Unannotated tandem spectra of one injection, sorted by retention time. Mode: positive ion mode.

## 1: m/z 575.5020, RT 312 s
87.043 2
575.501 100

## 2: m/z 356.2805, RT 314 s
121.066 29
139.074 3
165.088 25
227.127 100
253.138 14
339.262 38

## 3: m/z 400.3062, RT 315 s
88.116 9
133.088 4
165.095 14
257.960 4
271.155 94
327.225 7
339.966 10
383.277 91
383.303 11
400.301 100

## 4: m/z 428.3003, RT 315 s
88.115 10
100.113 5
102.130 20
271.158 31
428.305 100

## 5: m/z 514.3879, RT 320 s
179.071 7
273.108 39
415.214 21
514.382 100

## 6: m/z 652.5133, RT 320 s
141.066 2
159.077 6
215.145 8
231.078 4
233.183 1
253.220 10
596.317 18
635.333 7
635.444 5
652.514 100

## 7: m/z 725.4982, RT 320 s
57.070 1
88.117 1
165.093 2
233.187 1
335.122 2
335.132 2
391.711 1
643.327 3
666.468 2
725.498 100

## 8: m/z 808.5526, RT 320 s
184.074 7
365.238 3
623.498 100
649.489 7
649.517 29
667.527 10
790.541 52
790.578 4
791.529 5

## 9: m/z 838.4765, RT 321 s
218.108 3
649.518 17
838.486 100

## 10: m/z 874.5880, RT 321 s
175.097 2
270.232 5
327.287 11
613.539 2
614.517 20
691.459 6
691.485 6
787.460 2
814.468 5
874.590 100

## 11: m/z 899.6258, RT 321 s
100.113 6
899.630 100

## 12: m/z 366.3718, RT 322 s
55.056 4
88.115 32
100.113 13
142.124 3
181.059 6
201.047 17
223.110 9
279.096 64
349.101 5
366.373 100

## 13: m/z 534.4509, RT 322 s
88.110 4
88.119 7
439.115 16
517.362 100

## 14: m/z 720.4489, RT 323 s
100.113 12
177.120 8
621.342 100
717.708 5

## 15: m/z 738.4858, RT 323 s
88.111 5
738.489 100

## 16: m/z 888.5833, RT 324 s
59.060 2
59.066 1
165.095 1
177.124 2
445.138 1
769.486 2
800.474 3
800.518 6
830.551 9
888.591 100

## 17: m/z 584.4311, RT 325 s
317.199 24
361.233 6
507.343 15
584.438 100

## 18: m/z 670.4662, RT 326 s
119.085 17
413.323 8
519.367 5
653.438 100
670.463 87

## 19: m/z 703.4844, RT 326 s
184.077 100
643.281 93

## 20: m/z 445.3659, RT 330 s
179.072 4
233.192 15
316.176 56
428.301 100
428.335 20
428.383 13

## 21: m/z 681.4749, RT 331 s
219.176 34
509.193 11
565.242 7
621.291 12
621.312 10
681.471 100

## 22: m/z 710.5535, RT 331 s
88.114 8
133.088 8
267.237 15
277.217 6
278.220 9
305.248 5
323.249 7
693.463 33
693.489 19
710.556 100

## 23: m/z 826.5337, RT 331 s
184.070 1
513.235 1
621.482 2
643.465 17
767.456 20
804.561 1
808.585 4
826.529 100

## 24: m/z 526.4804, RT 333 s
100.113 44
165.096 15
193.086 57
221.088 35
526.485 100

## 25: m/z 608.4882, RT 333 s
133.085 1
253.219 19
271.154 3
277.207 6
479.329 12
608.496 100

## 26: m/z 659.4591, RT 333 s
277.220 5
659.457 100

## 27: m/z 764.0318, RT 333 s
273.218 6
337.267 3
338.271 10
621.492 15
622.454 4
622.490 100
623.492 5
764.027 26

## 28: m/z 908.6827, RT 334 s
255.154 1
327.286 2
823.522 2
826.533 15
826.553 1
850.603 2
873.625 2
873.657 2
891.575 5
908.679 100

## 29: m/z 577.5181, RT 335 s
133.085 6
165.089 5
177.110 5
178.116 5
277.213 7
278.213 5
448.262 11
516.354 6
560.387 76
577.515 100

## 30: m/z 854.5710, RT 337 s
124.999 1
184.072 18
568.335 1
577.519 18
836.586 1
837.543 3
851.835 1
854.568 100

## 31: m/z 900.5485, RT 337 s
623.508 4
717.491 34
841.459 2
883.665 7
900.556 100

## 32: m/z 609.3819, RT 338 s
59.063 8
89.059 2
609.383 100

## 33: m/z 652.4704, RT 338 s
57.071 2
121.068 1
147.080 1
165.089 2
175.106 1
177.116 1
277.218 2
650.406 1
650.464 1
652.467 100

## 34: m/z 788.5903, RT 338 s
184.074 8
647.502 100
730.533 37
770.554 4

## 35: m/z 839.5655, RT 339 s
184.072 3
307.252 2
449.355 2
579.535 16
654.548 8
698.513 8
780.555 2
781.516 2
781.543 15
839.564 100

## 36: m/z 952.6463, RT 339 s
259.199 7
327.293 42
565.222 7
585.394 7
609.327 25
609.361 10
652.533 15
892.509 9
935.625 14
952.649 100

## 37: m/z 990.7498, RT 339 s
283.267 12
427.309 4
430.362 11
990.735 100

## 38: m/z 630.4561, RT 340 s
57.074 2
163.107 1
165.090 1
209.117 2
233.198 1
277.212 3
453.754 1
610.361 2
628.464 1
630.456 100

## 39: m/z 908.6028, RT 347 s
262.050 12
342.307 7
627.534 13
628.535 41
629.538 100
630.542 84
631.544 100
890.568 13
891.574 45
908.604 54

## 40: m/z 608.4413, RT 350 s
57.072 4
149.099 1
165.085 1
233.189 2
245.229 2
277.226 1
277.241 1
608.443 100

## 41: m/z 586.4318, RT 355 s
57.074 4
113.133 2
233.190 3
277.215 4
586.432 100

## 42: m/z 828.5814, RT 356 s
184.078 6
623.495 12
627.537 7
628.538 27
629.536 18
645.480 100
769.473 77
770.553 4
806.559 8
811.565 15

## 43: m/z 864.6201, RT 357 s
184.073 12
806.567 100
864.628 36

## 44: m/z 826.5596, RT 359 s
184.074 6
341.304 6
478.322 6
627.532 69
651.523 10
651.546 5
768.548 8
768.579 6
808.540 7
826.558 100

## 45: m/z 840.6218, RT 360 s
184.073 15
653.544 4
654.553 7
655.553 26
782.564 100
823.542 7

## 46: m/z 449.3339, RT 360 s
59.064 46
449.337 100

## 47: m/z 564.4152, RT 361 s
159.082 3
233.193 4
259.211 2
289.247 5
547.335 6
564.417 100

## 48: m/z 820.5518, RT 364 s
184.072 64
338.304 20
385.272 100
436.277 5
603.538 5
604.546 10
635.535 8
733.554 6
803.570 4

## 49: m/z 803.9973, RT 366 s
184.074 67
185.071 8
621.495 8
745.482 11
780.529 3
782.570 94
783.573 100
784.545 5
784.562 24
784.616 3

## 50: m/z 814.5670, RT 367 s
184.071 15
283.259 4
629.547 50
673.518 22
806.566 62
807.589 2
814.562 100

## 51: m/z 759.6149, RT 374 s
86.098 3
125.000 8
184.073 100
185.076 37
757.146 7

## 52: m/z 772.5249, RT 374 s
385.273 36
388.257 19
508.288 2
581.557 1
582.534 2
583.526 1
583.546 2
583.563 1
631.504 13
772.523 100

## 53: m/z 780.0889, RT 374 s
146.979 7
184.073 64
575.498 16
597.482 61
624.508 6
721.480 100
758.569 82
759.567 96
760.574 26
778.060 10

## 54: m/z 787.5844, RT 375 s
184.073 10
185.077 4
186.079 5
187.078 1
624.500 2
646.493 5
744.468 4
758.548 1
782.564 3
787.587 100

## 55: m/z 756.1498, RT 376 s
184.072 100

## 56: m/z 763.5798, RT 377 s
125.001 1
184.074 11
185.077 6
186.077 8
187.083 3
579.535 1
622.485 2
623.503 11
763.581 100

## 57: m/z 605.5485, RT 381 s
179.002 1
179.999 1
427.247 7
427.274 1
428.251 15
570.320 2
570.347 2
575.313 5
588.351 2
605.547 100

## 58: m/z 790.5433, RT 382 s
184.073 59
550.328 4
649.516 100

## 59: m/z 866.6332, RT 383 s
184.073 14
626.526 4
681.580 9
725.560 3
767.544 4
783.571 5
806.541 5
808.583 100

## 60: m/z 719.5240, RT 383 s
124.998 3
184.074 63
185.078 6
576.479 4
576.508 25
577.510 34
578.511 100
604.533 5
719.532 90

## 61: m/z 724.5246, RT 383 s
219.176 2
335.261 8
337.274 31
361.269 4
364.271 1
388.261 21
390.273 4
460.285 2
583.507 17
724.522 100

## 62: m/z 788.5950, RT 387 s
184.073 11
185.077 4
186.079 3
187.077 2
603.529 6
647.498 16
729.491 1
745.435 1
745.479 1
788.593 100

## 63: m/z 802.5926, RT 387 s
184.066 33
197.082 44
209.082 29
219.173 23
220.181 18
237.113 16
550.333 13
589.504 49
785.565 100
796.579 8

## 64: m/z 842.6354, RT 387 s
184.074 12
657.577 4
659.500 13
783.497 13
784.578 100
842.639 16

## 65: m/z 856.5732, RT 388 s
502.329 2
515.251 2
651.525 3
651.562 3
673.509 8
673.532 3
796.493 3
797.513 14
798.610 2
856.578 100

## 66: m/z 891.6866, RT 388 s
264.268 23
265.272 11
530.530 5
531.529 9
548.539 29
549.543 77
567.550 11
711.599 8
790.578 11
873.645 100

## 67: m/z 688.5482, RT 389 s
133.084 4
177.112 1
391.210 5
503.308 6
503.332 4
559.386 11
688.539 100

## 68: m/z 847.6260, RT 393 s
184.074 15
364.259 17
367.193 5
385.273 26
607.507 9
744.412 4
748.523 94
760.594 6
786.466 5
787.475 100

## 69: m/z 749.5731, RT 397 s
266.284 4
364.261 43
365.264 32
385.274 73
386.277 100
508.279 4
509.281 6
607.501 4
608.511 37
731.517 6

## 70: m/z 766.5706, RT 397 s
184.073 14
341.304 9
625.517 100

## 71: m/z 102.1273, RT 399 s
58.071 1
60.048 29
60.085 18
84.087 1
102.130 100

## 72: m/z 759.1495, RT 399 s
125.001 3
184.074 100
185.077 4
756.536 5

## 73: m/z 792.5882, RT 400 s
184.074 21
651.534 52
792.581 100

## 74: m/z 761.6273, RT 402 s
125.000 8
184.073 100
185.076 35
759.161 7

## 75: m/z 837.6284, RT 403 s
184.073 100
185.076 30
186.077 19
651.523 4
652.535 16
750.537 5

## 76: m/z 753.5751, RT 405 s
364.261 10
365.263 19
366.266 13
387.286 15
388.292 47
389.295 43
390.299 23
611.536 14
612.540 100
736.488 10

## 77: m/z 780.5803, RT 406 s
184.073 14
639.533 28
721.477 1
780.571 100

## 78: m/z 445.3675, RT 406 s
93.068 2
121.067 6
139.076 5
165.089 4
207.095 2
289.288 11
307.295 9
316.180 9
428.315 22
445.362 100

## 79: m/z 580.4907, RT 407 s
149.096 7
201.163 9
229.156 12
247.174 19
257.154 8
275.166 25
293.175 30
517.465 33
563.467 100
580.498 83

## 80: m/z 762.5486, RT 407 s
125.000 3
184.073 100
185.076 28
186.078 10
280.298 3
378.276 39
385.273 83
508.281 5
621.522 21
744.529 4

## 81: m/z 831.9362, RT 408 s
184.072 100
400.243 13
649.502 8
788.467 57
810.580 27
810.594 16
810.608 25
811.603 27
812.602 18
812.637 14

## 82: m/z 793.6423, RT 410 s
651.534 18
652.535 100

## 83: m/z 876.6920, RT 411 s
651.527 18
651.549 5
652.534 100
775.524 5
775.552 3
876.687 26

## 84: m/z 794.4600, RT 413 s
651.531 10
652.537 35
653.541 100

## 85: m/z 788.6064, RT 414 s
125.000 1
184.073 28
185.076 8
186.078 3
786.085 1
788.604 100

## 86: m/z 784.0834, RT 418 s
125.000 4
184.074 100
185.076 15
627.529 12
628.536 12
724.507 5

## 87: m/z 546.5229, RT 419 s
262.254 28
546.524 100

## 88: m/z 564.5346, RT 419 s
250.255 11
262.253 69
264.266 8
280.263 15
284.292 4
528.498 3
528.521 7
546.521 100
564.536 27

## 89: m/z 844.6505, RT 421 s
184.072 13
604.538 4
745.552 5
786.596 100
844.650 26

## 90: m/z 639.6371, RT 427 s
88.112 45
264.270 17
516.517 7
534.520 39
552.524 11
552.552 3
566.344 5
622.300 8
622.405 8
639.637 100

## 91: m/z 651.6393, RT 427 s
252.270 3
264.267 41
282.278 5
516.512 9
534.523 100
552.532 27
651.637 14

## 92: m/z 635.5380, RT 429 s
69.038 2
81.070 2
307.305 11
338.290 7
534.533 6
600.482 2
600.509 4
618.526 3
618.558 3
635.544 100

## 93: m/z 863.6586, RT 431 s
184.073 21
385.273 35
392.290 13
508.281 3
635.533 10
762.598 14
776.558 100
830.485 5

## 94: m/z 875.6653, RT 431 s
367.192 5
368.202 3
385.271 15
392.291 8
635.538 6
776.554 50
814.500 11
815.508 100
875.676 4

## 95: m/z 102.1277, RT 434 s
58.066 1
60.048 24
60.085 17
102.130 100

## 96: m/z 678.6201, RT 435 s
283.170 21
580.541 48
678.626 100

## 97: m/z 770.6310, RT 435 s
184.073 100
341.303 4
502.332 4
628.537 3
629.547 67

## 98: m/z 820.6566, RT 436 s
184.073 95
580.537 7
679.563 10
721.559 5
760.512 3
762.596 100

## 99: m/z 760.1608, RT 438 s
125.001 5
184.073 100
185.076 8
618.537 4
618.566 4
619.555 4
741.645 7
758.156 4

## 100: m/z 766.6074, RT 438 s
184.074 11
185.073 5
378.276 5
389.304 7
581.553 3
625.522 5
651.531 8
723.504 3
762.604 6
766.603 100

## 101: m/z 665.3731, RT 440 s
215.143 21
264.268 22
511.193 13
548.538 96
566.553 30
567.261 91
605.311 33
623.325 100
648.440 23
665.373 57

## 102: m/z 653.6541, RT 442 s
88.113 26
264.264 11
282.281 4
284.294 2
548.521 7
548.542 28
566.550 11
580.357 2
636.377 2
653.650 100

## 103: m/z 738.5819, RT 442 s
126.021 11
159.119 2
161.134 3
201.164 1
381.352 2
531.485 2
613.572 20
623.502 6
695.513 4
738.584 100

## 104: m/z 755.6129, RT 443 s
109.103 8
126.022 19
271.233 8
364.294 16
390.273 10
410.279 8
613.562 20
614.553 39
738.587 100
755.621 23

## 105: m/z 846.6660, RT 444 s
184.073 14
661.612 21
788.612 100

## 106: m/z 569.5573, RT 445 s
184.074 4
264.269 16
265.270 15
265.293 5
266.274 21
267.279 5
284.287 6
549.550 16
550.546 6
551.547 100

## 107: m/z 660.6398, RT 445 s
312.243 15
313.272 67
314.277 100
315.279 48
337.272 26
363.289 17
387.281 15
625.512 62
643.523 99
660.642 66

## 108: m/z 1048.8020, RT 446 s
313.276 5
429.373 100
658.535 10
1040.127 4
1048.799 80

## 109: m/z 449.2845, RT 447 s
59.066 24
449.286 100

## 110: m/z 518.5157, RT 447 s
89.065 8
151.090 3
151.102 10
355.293 5
434.215 11
518.510 100

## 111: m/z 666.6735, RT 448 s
100.113 48
264.270 33
265.274 28
278.225 12
311.295 53
531.520 17
548.550 19
549.538 100
567.557 25
649.433 54

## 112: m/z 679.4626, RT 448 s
59.062 2
277.210 1
581.537 6
679.470 100

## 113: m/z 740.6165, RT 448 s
100.113 89
133.087 10
249.111 6
350.341 21
599.496 100
680.461 10
681.494 20
723.422 3
723.462 7
723.487 10

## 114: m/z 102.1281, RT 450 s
59.899 1
60.048 25
60.083 22
102.130 100

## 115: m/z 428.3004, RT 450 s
88.115 3
100.111 13
102.126 6
121.068 11
165.090 2
271.154 29
299.155 2
383.285 3
411.289 3
428.303 100

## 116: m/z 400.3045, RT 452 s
88.117 11
121.066 10
133.086 4
165.093 27
271.154 69
383.277 100
400.310 76

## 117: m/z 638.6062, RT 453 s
283.262 52
311.297 81
339.291 22
340.295 32
509.185 52
565.265 26
603.518 87
621.284 14
621.309 100
621.380 18

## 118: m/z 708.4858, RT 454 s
277.216 4
439.205 3
495.268 3
551.333 4
579.334 2
607.393 7
663.450 11
667.227 7
691.459 12
708.491 100

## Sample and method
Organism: Rattus norvegicus
Strain: high capacity runner (HCR)
Treatment: rest (no exercise)
Method: positive mode
Material: isolated skeletal muscle mitochondria (gastrocnemius)
Data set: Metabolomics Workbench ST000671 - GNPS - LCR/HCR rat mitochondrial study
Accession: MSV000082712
